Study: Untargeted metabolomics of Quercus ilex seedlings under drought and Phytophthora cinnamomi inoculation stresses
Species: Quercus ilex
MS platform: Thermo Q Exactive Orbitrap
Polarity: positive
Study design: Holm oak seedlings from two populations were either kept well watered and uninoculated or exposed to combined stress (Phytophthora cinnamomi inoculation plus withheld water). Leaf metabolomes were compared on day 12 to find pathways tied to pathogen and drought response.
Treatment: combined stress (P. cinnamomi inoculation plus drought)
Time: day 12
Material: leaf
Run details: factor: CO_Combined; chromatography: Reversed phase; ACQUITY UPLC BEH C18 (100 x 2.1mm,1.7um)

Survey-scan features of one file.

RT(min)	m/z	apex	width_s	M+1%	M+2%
1.03	649.218	1.3e6	6	30	-
1.04	86.096	3.3e6	11	6	-
1.05	210.073	3.0e6	12	10	-
1.05	152.056	2.3e6	8	-	-
1.06	302.087	3.5e6	9	-	-
1.06	284.099	4.2e6	7	11	-
1.06	102.970	1.8e6	5	-	-
1.07	212.091	2.7e6	6	-	-
1.08	197.081	2.3e6	12	-	-
1.09	179.070	9.7e6	12	11	-
1.09	237.073	6.4e6	11	11	-
1.09	137.060	5.8e6	12	8	-
1.09	147.044	1.7e6	12	10	-
1.09	102.970	1.7e6	2	-	-
1.12	129.054	1.1e7	25	-	-
1.12	184.060	3.5e6	11	-	-
1.12	294.154	2.9e6	10	13	-
1.16	201.073	4.5e6	9	7	-
1.17	345.081	7.7e6	7	15	-
1.18	367.063	1.5e6	7	16	-
1.19	102.970	2.0e6	8	-	-
1.19	170.081	6.9e6	12	-	-
1.23	935.078	2.1e6	7	46	17
1.23	220.081	1.8e6	10	7	-
1.25	221.092	1.5e6	9	14	-
1.27	102.970	1.9e6	2	-	-
1.29	131.070	2.4e6	22	8	-
1.29	102.970	2.1e6	1	-	-
1.31	289.089	2.5e6	12	12	-
1.31	275.110	1.4e6	8	12	-
1.36	227.091	4.5e6	15	12	-
1.36	333.115	1.3e6	9	14	-
1.37	113.059	1.2e6	24	-	-
1.40	867.212	4.9e6	10	48	14
1.41	173.078	1.6e6	13	7	-
1.42	286.092	4.6e6	11	-	-
1.52	166.050	4.6e6	8	-	-
1.52	158.081	1.5e6	12	9	-
1.52	101.060	3.1e6	18	7	-
1.54	129.054	8.0e6	8	-	-
1.54	102.970	2.1e6	3	-	-
1.58	298.092	2.3e6	11	17	-
1.59	102.970	2.2e6	4	-	-
1.59	153.018	2.6e6	8	9	-
1.59	172.097	1.3e6	15	10	-
1.60	345.081	1.0e7	7	15	2
1.60	367.063	1.6e6	6	18	-
1.63	139.039	4.7e6	24	-	-
1.65	129.054	7.3e6	3	-	-
1.67	113.964	1.4e6	126	-	-
1.67	172.977	6.1e6	129	-	-
1.67	102.970	2.1e6	4	-	-
1.71	129.054	7.8e6	3	-	-
1.71	156.065	4.5e6	9	8	-
1.72	102.970	2.2e6	1	-	-
1.77	129.054	6.8e6	3	-	-
1.77	167.971	1.7e6	123	-	-
1.78	102.970	2.2e6	3	-	-
1.78	244.202	1.5e6	7	-	-
1.79	234.133	1.5e6	13	10	-
1.80	129.054	6.9e6	1	-	-
1.82	399.126	3.6e6	8	-	-
1.82	179.070	2.4e6	10	10	-
1.82	394.170	2.0e6	7	-	-
1.83	167.070	1.5e6	10	-	-
1.83	129.054	6.9e6	3	-	-
1.83	137.060	2.8e6	11	9	-
1.83	102.970	2.1e6	4	-	-
1.86	305.065	6.5e6	13	14	7
1.86	139.039	5.8e6	17	8	-
1.86	169.049	1.5e6	20	-	-
1.86	120.081	6.2e6	8	9	-
1.87	129.054	6.2e6	2	-	-
1.89	102.970	2.0e6	2	-	-
1.95	116.986	2.6e6	83	-	-
1.97	319.100	1.8e6	18	15	-
2.02	116.986	2.5e6	4	-	-
2.03	129.054	6.5e6	4	-	-
2.03	139.075	2.5e6	12	10	-
2.07	181.987	3.5e6	141	-	-
2.09	161.981	1.3e6	141	-	-
2.10	136.021	1.6e6	180	-	-
2.12	116.986	2.6e6	6	-	-
2.12	229.927	1.7e6	99	-	-
2.12	177.956	1.6e6	122	-	-
2.13	149.961	6.2e6	126	-	-
2.13	159.013	2.4e6	141	-	-
2.13	102.970	2.2e6	19	-	-
2.13	143.959	1.4e6	155	-	-
2.14	161.969	1.4e6	141	-	-
2.14	103.039	3.2e6	11	5	-
2.15	167.068	1.1e7	10	7	-
2.15	127.075	4.7e6	10	7	-
2.15	190.143	2.3e6	11	-	-
2.19	209.081	4.6e6	28	12	-
2.19	429.136	3.7e6	10	18	3
2.19	424.181	2.0e6	15	21	-
2.20	197.081	6.2e6	9	11	-
2.20	227.091	2.7e6	17	13	-
2.20	327.071	3.9e6	9	17	3
2.21	171.029	3.8e6	9	-	-
2.21	116.986	2.7e6	6	-	-
2.24	116.986	2.8e6	1	-	-
2.24	129.054	6.1e6	39	-	-
2.26	116.986	2.8e6	3	-	-
2.30	102.970	2.2e6	35	-	-
2.30	184.985	1.5e6	137	-	-
2.33	385.112	1.3e6	7	-	-
2.46	200.092	6.6e6	13	9	-
2.46	116.986	3.2e6	8	-	-
2.52	180.063	4.9e6	13	-	-
2.52	203.139	1.8e6	13	10	-
2.52	112.075	1.3e6	14	-	-
2.53	185.042	3.9e6	8	-	-
2.55	153.052	1.4e6	7	7	-
2.56	113.060	2.9e6	8	-	-
2.58	153.018	2.1e6	18	8	-
2.59	355.099	1.2e6	7	16	-
2.59	171.065	1.5e6	7	-	-
2.60	177.992	1.4e6	147	-	-
2.63	440.133	1.3e6	4	24	-
2.64	303.086	7.0e6	4	19	-
2.64	347.131	3.6e6	4	14	-
2.64	342.115	1.3e6	14	17	-
2.64	145.086	1.3e6	12	-	-
2.65	104.963	2.4e6	159	-	-
2.65	157.083	1.7e6	7	-	-
2.69	220.118	7.6e6	8	10	-
2.69	281.106	4.5e6	4	13	5
2.71	315.071	2.3e6	4	15	-
2.72	817.109	1.3e6	4	38	12
2.75	471.019	1.6e6	5	23	-
2.76	134.996	2.1e6	85	-	-
2.77	301.091	2.2e6	6	12	-
2.77	421.167	2.0e6	4	20	-
2.77	453.138	2.6e6	6	25	6
2.78	437.107	1.0e7	5	19	4
2.78	459.089	1.8e6	4	26	-
2.79	143.034	1.8e6	8	7	-
2.79	213.075	2.5e6	9	11	-
2.79	397.110	2.1e6	5	18	-
2.80	303.105	1.3e6	7	15	-
2.81	443.115	1.4e6	6	19	-
2.84	482.129	7.8e6	5	23	-
2.84	465.102	3.2e6	5	22	5
2.84	447.091	2.3e6	5	23	-
2.84	313.055	7.8e6	5	14	3
2.84	487.084	4.6e6	5	23	5
2.84	421.076	4.5e6	3	22	4
2.84	753.165	3.7e6	3	38	11
2.84	770.192	2.2e6	3	38	13
2.84	775.147	1.6e6	4	41	13
2.84	601.118	1.5e6	3	32	-
2.85	217.104	1.7e6	8	9	-
2.85	484.146	1.2e6	3	27	-
2.86	134.996	2.4e6	6	-	-
2.86	169.049	2.0e6	7	9	-
2.87	635.087	1.3e6	3	35	-
2.88	190.143	1.6e6	5	11	-
2.89	145.086	1.2e7	6	8	-
2.89	167.068	6.9e6	5	8	-
2.89	127.075	4.7e6	6	8	-
2.89	102.970	1.8e6	14	-	-
2.90	206.045	5.8e6	7	10	-
2.90	134.996	2.4e6	4	-	-
2.93	213.075	2.0e6	6	11	-
2.94	322.092	2.2e6	4	16	-
2.95	190.086	1.4e6	6	11	-
2.96	883.207	2.6e6	4	49	17
2.96	298.149	2.1e6	5	14	-
2.97	303.105	4.6e6	6	12	-
2.98	326.180	1.7e6	5	14	-
2.99	595.144	3.7e6	9	34	8
3.00	157.083	4.8e6	5	7	-
3.00	368.097	4.6e6	3	17	4
3.00	129.054	4.6e6	11	-	-
3.01	421.167	1.7e6	3	16	-
3.01	139.039	4.7e6	4	-	-
3.01	404.154	1.3e6	5	18	-
3.02	440.133	2.5e6	3	25	-
3.02	332.133	1.4e6	4	16	-
3.04	139.039	5.2e6	2	-	-
3.04	102.128	2.1e6	4	8	-
3.04	384.114	1.5e6	5	-	-
3.05	421.112	3.4e6	10	-	-
3.05	591.149	1.5e6	3	33	-
3.08	601.131	5.9e6	8	34	-
3.08	577.133	3.2e6	9	-	-
3.08	151.039	2.9e6	9	-	-
3.08	347.131	2.2e6	5	15	-
3.08	261.075	1.4e6	8	-	-
3.08	127.039	6.0e6	2	-	-
3.08	427.102	5.0e6	7	25	4
3.08	271.060	2.1e6	8	-	-
3.08	578.139	2.0e6	9	-	-
3.08	367.100	1.4e6	5	18	-
3.08	123.044	1.2e6	9	-	-
3.08	135.044	1.2e6	9	-	-
3.09	127.112	1.3e6	4	-	-
3.10	209.089	1.2e6	5	-	-
3.10	127.039	6.1e6	5	-	-
3.10	229.107	2.5e6	4	13	-
3.11	867.212	6.5e6	8	53	15
3.11	465.102	2.2e6	7	22	-
3.11	175.985	1.4e6	153	-	-
3.13	367.149	4.3e6	6	21	-
3.14	146.060	4.9e6	4	-	-
3.14	159.091	3.5e6	4	10	-
3.14	132.080	2.6e6	4	-	-
3.14	144.081	2.6e6	4	-	-
3.14	118.065	2.6e6	4	10	-
3.14	102.970	1.7e6	5	-	-
3.14	206.094	1.5e6	4	-	-
3.14	116.986	6.7e6	44	-	-
3.14	272.196	3.8e6	5	14	-
3.14	173.028	3.4e6	145	-	-
3.15	196.003	3.7e6	97	4	-
3.15	134.996	2.7e6	24	-	-
3.15	141.054	3.8e6	4	8	-
3.16	589.202	2.7e6	4	31	6
3.16	231.170	2.9e6	5	11	-
3.16	385.112	2.7e6	5	18	-
3.16	783.238	1.6e6	2	48	14
3.17	337.091	1.5e6	5	16	-
3.17	430.170	4.9e6	3	19	-
3.17	407.094	3.5e6	5	19	-
3.17	402.139	3.1e6	3	20	-
3.17	474.172	2.2e6	3	21	-
3.17	245.149	1.7e6	4	-	-
3.17	421.167	1.6e6	3	14	-
3.17	674.222	1.4e6	5	48	-
3.17	453.138	1.4e6	7	23	-
3.19	443.115	3.1e6	3	19	-
3.19	226.191	1.4e6	5	16	-
3.19	883.206	1.8e6	8	46	16
3.21	102.091	5.6e6	4	7	-
3.21	129.054	4.2e6	4	-	-
3.21	155.034	1.5e6	5	-	-
3.23	309.058	2.0e6	4	12	-
3.23	192.065	1.3e6	4	-	-
3.24	601.131	8.3e6	6	33	8
3.24	127.039	6.8e6	115	-	-
3.24	577.133	4.2e6	8	-	-
3.24	245.044	2.2e6	6	15	-
3.24	427.102	1.4e6	6	26	-
3.25	129.054	4.2e6	6	-	-
3.25	156.102	2.3e6	4	10	-
3.26	135.117	1.3e6	5	-	-
3.26	709.175	1.3e6	6	35	12
3.27	153.127	2.1e6	4	11	-
3.28	167.070	1.4e6	10	-	-
3.30	578.140	4.1e6	7	55	-
3.30	247.060	3.3e6	5	14	-
3.31	157.083	2.2e6	4	6	-
3.31	102.970	1.4e6	13	-	-
3.32	356.155	1.8e6	4	12	-
3.32	361.110	6.2e6	4	13	-
3.32	185.078	3.7e6	4	7	-
3.32	384.186	1.3e6	4	16	-
3.33	889.194	1.6e6	3	53	15
3.33	271.059	1.5e6	11	16	-
3.34	144.081	1.9e6	3	-	-
3.34	224.091	1.9e6	4	10	-
3.36	116.986	6.5e6	8	-	-
3.36	437.107	2.9e6	10	22	-
3.36	333.115	2.6e6	4	14	13
3.36	134.996	2.6e6	2	-	-
3.36	229.107	1.3e6	4	13	-
3.37	251.089	6.9e6	4	11	-
3.37	137.059	2.4e6	5	9	-
3.37	367.149	1.5e6	4	19	-
3.37	211.096	1.4e6	4	12	-
3.38	311.160	3.8e6	5	18	-
3.38	305.065	1.4e6	6	15	-
3.39	243.086	3.0e6	3	13	-
3.39	265.068	1.3e6	4	11	-
3.39	391.102	1.6e6	4	20	-
3.41	307.168	3.4e6	3	13	5
3.42	722.173	2.6e6	5	77	-
3.42	377.141	2.0e6	4	15	-
3.42	307.081	2.6e6	4	17	-
3.42	727.186	1.3e6	6	37	-
3.43	324.105	6.3e6	6	14	-
3.43	495.168	2.8e6	4	19	-
3.43	427.120	1.4e6	4	20	-
3.44	116.986	6.9e6	6	-	-
3.44	149.012	3.7e6	28	-	-
3.44	136.073	2.6e6	3	-	-
3.44	421.112	2.2e6	4	24	-
3.44	302.123	1.2e7	5	14	-
3.44	406.134	1.4e6	4	22	-
3.45	123.043	2.9e6	1	-	-
3.45	593.128	2.6e6	5	34	-
3.45	113.059	1.7e6	4	-	-
3.45	374.144	6.1e6	3	19	-
3.45	87.080	4.9e6	35	-	-
3.45	129.054	4.2e6	7	-	-
3.45	211.057	4.0e6	3	7	-
3.45	411.089	1.6e6	5	-	-
3.45	435.183	1.5e6	4	21	-
3.45	441.100	1.5e6	2	-	-
3.45	725.170	1.4e6	5	38	-
3.46	867.211	1.1e7	5	55	16
3.46	347.181	3.2e6	4	19	-
3.46	281.099	2.8e6	2	-	-
3.46	402.154	2.0e6	2	36	-
3.46	674.222	3.4e6	5	-	-
3.47	137.059	2.5e6	2	-	-
3.47	141.958	2.1e6	249	-	-
3.47	455.098	2.0e6	5	69	-
3.47	200.091	1.4e6	3	-	-
3.48	151.111	1.2e6	4	-	-
3.48	129.054	4.2e6	3	-	-
3.48	121.064	3.9e6	3	9	-
3.48	634.075	1.4e6	5	-	-
3.49	292.076	2.0e6	3	-	-
3.49	336.143	1.4e6	5	32	-
3.49	336.133	1.2e6	5	-	-
3.50	137.059	3.0e6	2	13	-
3.50	603.146	1.5e6	3	40	-
3.50	165.054	9.7e6	5	11	-
3.50	273.075	6.4e6	5	19	-
3.50	258.170	4.8e6	3	14	-
3.50	72.770	3.5e6	4	-	-
3.50	111.044	2.9e6	3	9	-
3.50	151.039	2.7e6	5	10	-
3.50	581.166	2.3e6	3	39	-
3.50	391.010	2.1e6	4	-	-
3.50	135.044	1.5e6	5	-	-
3.50	175.119	1.4e6	3	-	-
3.50	293.448	1.3e6	2	-	-
3.50	427.101	1.3e6	4	42	-
3.51	153.054	6.7e6	5	-	-
3.51	119.049	2.8e6	3	13	-
3.51	391.157	2.2e6	5	26	-
3.51	207.065	1.9e6	5	-	-
3.51	235.093	1.7e6	3	-	-
3.51	317.102	1.6e6	7	-	-
3.51	503.191	1.4e6	3	33	-
3.51	429.117	1.4e6	3	-	-
3.51	288.752	1.3e6	2	-	-
3.51	213.112	1.1e7	4	13	-
3.52	116.986	4.4e6	3	-	-
3.52	119.049	3.0e6	2	13	-
3.52	156.102	2.8e6	3	9	-
3.53	118.086	5.4e6	95	-	-
3.53	629.186	3.6e6	3	39	8
3.53	361.089	6.7e6	4	17	-
3.53	384.164	5.3e6	3	19	-
3.53	132.958	2.5e6	250	-	-
3.54	465.157	7.8e6	3	19	4
3.54	179.070	6.5e6	3	11	-
3.54	227.125	2.4e6	3	9	-
3.54	346.185	1.4e6	3	-	-
3.55	318.154	3.0e6	3	13	-
3.55	323.110	2.3e6	3	16	-
3.55	1019.222	1.8e6	2	52	23
3.55	453.138	1.4e6	3	19	-
3.55	305.065	2.3e6	3	16	-
3.55	313.091	1.7e6	3	13	-
3.56	129.054	4.2e6	59	-	-
3.56	137.059	2.9e6	5	-	-
3.56	134.996	2.7e6	2	-	-
3.56	261.130	1.9e6	4	10	-
3.56	467.081	2.2e6	3	22	-
3.56	595.143	1.5e6	4	33	-
3.58	203.127	2.6e6	3	12	-
3.58	243.120	2.0e6	3	10	-
3.58	102.970	1.4e6	4	-	-
3.59	507.168	2.1e6	8	22	7
3.59	181.987	1.3e6	64	-	-
3.60	163.976	9.8e6	64	3	-
3.60	134.996	3.0e6	3	-	-
3.60	395.144	2.6e6	3	19	-
3.60	172.977	1.3e6	40	-	-
3.60	163.075	2.0e6	4	-	-
3.61	361.110	3.4e6	4	14	-
3.61	213.075	1.9e6	3	12	-
3.62	548.175	1.5e6	3	31	-
3.63	134.996	3.0e6	1	-	-
3.63	133.065	1.6e6	5	-	-
3.64	325.125	2.4e6	3	15	-
3.64	435.147	1.9e6	3	16	-
3.65	581.165	1.0e7	3	32	7
3.65	213.112	5.5e6	3	12	-
3.65	258.170	2.0e6	3	14	-
3.66	648.206	1.6e6	3	48	14
3.66	427.157	4.3e6	3	19	-
3.67	116.986	8.2e6	11	-	-
3.67	134.996	3.2e6	3	-	-
3.67	442.149	2.0e6	3	27	-
3.68	357.285	3.8e6	3	18	-
3.69	167.070	6.6e6	3	10	-
3.70	207.062	2.2e6	3	9	-
3.71	609.159	1.3e6	3	33	-
3.71	134.996	3.3e6	7	-	-
3.72	209.153	5.0e6	3	15	-
3.72	429.209	3.3e6	3	20	-
3.72	151.111	1.3e6	3	12	-
3.72	209.114	1.3e6	3	-	-
